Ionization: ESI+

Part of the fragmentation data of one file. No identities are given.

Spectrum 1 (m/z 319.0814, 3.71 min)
84.960(48) | 102.970(7) | 162.974(34) | 180.984(100) | 198.995(18) | 204.000(4) | 240.988(42)

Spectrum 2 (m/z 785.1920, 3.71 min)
329.232(54) | 349.163(71) | 372.238(81) | 373.241(15) | 785.193(100)

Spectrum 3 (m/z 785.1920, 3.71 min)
207.065(22) | 271.060(100)

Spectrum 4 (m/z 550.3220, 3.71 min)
550.322(100)

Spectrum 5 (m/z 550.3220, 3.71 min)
203.179(100)

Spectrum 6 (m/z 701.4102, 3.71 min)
701.411(100)

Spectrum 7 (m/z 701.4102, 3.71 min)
92.028(100) | 339.269(40)

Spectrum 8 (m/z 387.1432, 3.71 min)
92.028(100) | 154.985(66) | 248.901(42) | 266.911(53)

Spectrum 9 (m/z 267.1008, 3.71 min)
266.099(9) | 267.101(100)

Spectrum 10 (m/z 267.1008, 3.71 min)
64.015(9) | 79.021(11) | 92.029(11) | 107.049(9) | 145.064(9) | 267.100(100)

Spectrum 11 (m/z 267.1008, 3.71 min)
92.026(10) | 131.049(11) | 144.947(14) | 145.064(10) | 267.101(100)

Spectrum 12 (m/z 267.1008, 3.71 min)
92.026(24) | 144.948(25) | 267.102(100)

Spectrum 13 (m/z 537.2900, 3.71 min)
266.099(9) | 267.101(100) | 268.103(23) | 270.094(20) | 387.143(59) | 537.290(68)

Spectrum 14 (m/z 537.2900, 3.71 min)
177.164(100)

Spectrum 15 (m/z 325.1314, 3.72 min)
325.131(100)

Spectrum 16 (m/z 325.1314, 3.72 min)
187.002(100)

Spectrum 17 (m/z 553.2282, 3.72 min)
335.098(24) | 553.229(100)

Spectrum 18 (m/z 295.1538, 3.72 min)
295.154(100)

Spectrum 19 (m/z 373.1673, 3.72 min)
196.097(46) | 277.143(33) | 287.221(40) | 305.232(61) | 373.167(100)

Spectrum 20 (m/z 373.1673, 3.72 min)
79.022(100) | 92.029(18)

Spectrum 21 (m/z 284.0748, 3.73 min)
284.075(100)

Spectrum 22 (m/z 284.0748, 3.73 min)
79.022(100) | 84.960(45) | 116.005(27) | 162.974(23) | 164.970(24) | 180.984(66) | 182.979(43)

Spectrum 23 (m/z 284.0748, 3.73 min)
79.022(93) | 84.960(100) | 92.027(25) | 162.974(33) | 164.970(37) | 180.984(96) | 182.980(99) | 242.983(33)

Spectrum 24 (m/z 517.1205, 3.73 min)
498.626(13) | 517.121(100)

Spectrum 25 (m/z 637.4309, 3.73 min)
637.431(100)

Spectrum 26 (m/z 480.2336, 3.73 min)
362.123(40) | 480.234(100)

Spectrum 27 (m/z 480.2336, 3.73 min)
480.234(100)

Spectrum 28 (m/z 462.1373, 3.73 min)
209.081(64) | 462.137(100)

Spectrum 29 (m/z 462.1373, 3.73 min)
399.121(100)

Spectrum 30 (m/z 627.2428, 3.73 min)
209.081(64) | 462.137(100) | 627.243(89)

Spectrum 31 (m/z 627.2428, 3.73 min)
92.027(100) | 209.081(53)

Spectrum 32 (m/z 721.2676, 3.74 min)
92.031(37) | 721.268(100)

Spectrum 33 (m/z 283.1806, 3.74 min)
283.181(100)

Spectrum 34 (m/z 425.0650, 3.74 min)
79.022(84) | 123.044(25) | 151.039(100) | 181.050(80) | 271.028(22) | 280.032(67) | 319.013(22) | 337.023(15) | 347.050(36) | 356.057(63) | 386.058(30)

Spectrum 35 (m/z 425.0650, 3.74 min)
79.021(89) | 92.027(53) | 123.044(30) | 151.039(100) | 181.049(71) | 280.031(64) | 356.054(40) | 386.057(47)

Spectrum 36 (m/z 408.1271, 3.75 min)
358.259(22) | 362.254(19) | 363.258(7) | 368.171(100) | 369.175(14) | 408.127(93)

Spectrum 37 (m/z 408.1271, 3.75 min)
97.028(91) | 181.049(100) | 369.118(99) | 369.620(62)

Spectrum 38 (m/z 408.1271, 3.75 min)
92.029(70) | 97.029(62) | 181.050(48) | 369.121(100)

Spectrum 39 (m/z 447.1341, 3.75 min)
97.029(100) | 181.050(83) | 369.120(87)

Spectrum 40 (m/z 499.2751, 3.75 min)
83.086(100) | 157.158(77)

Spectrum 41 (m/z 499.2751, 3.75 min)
83.086(100) | 157.159(82)

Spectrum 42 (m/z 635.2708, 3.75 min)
635.272(100)

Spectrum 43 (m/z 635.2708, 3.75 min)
138.091(100) | 635.264(74)

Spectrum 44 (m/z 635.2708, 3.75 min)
138.092(100)

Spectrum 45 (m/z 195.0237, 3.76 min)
133.028(3) | 135.044(3) | 138.066(5) | 163.039(100)

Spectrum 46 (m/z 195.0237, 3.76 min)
133.028(3) | 135.044(3) | 138.066(6) | 163.039(100)

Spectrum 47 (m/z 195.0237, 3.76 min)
135.044(3) | 138.066(7) | 163.039(100)

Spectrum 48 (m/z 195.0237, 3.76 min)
138.066(6) | 163.039(100)

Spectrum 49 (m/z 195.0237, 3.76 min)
135.044(3) | 138.066(8) | 163.039(100)

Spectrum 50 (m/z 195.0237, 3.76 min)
135.044(3) | 138.066(9) | 163.039(100) | 185.006(3)

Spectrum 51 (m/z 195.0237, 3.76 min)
133.029(4) | 135.044(4) | 138.066(11) | 163.039(100)

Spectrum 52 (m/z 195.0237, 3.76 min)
133.028(3) | 135.044(4) | 138.066(11) | 163.039(100) | 185.005(4)

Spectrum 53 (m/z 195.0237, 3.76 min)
92.028(4) | 135.044(4) | 138.066(10) | 163.039(100) | 185.006(5)

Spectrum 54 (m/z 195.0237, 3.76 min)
135.044(4) | 138.066(12) | 163.039(100) | 185.006(5)

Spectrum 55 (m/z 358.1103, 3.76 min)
358.110(100)

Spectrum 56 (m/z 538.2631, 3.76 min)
358.110(87) | 499.276(78) | 500.278(24) | 538.263(100)

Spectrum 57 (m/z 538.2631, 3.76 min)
331.153(100)

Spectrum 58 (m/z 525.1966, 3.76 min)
248.165(71) | 249.168(15) | 251.165(21) | 476.250(53) | 477.252(13) | 525.197(100)

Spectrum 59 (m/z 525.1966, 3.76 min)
145.028(8) | 163.039(100)

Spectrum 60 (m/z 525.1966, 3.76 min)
163.039(100)
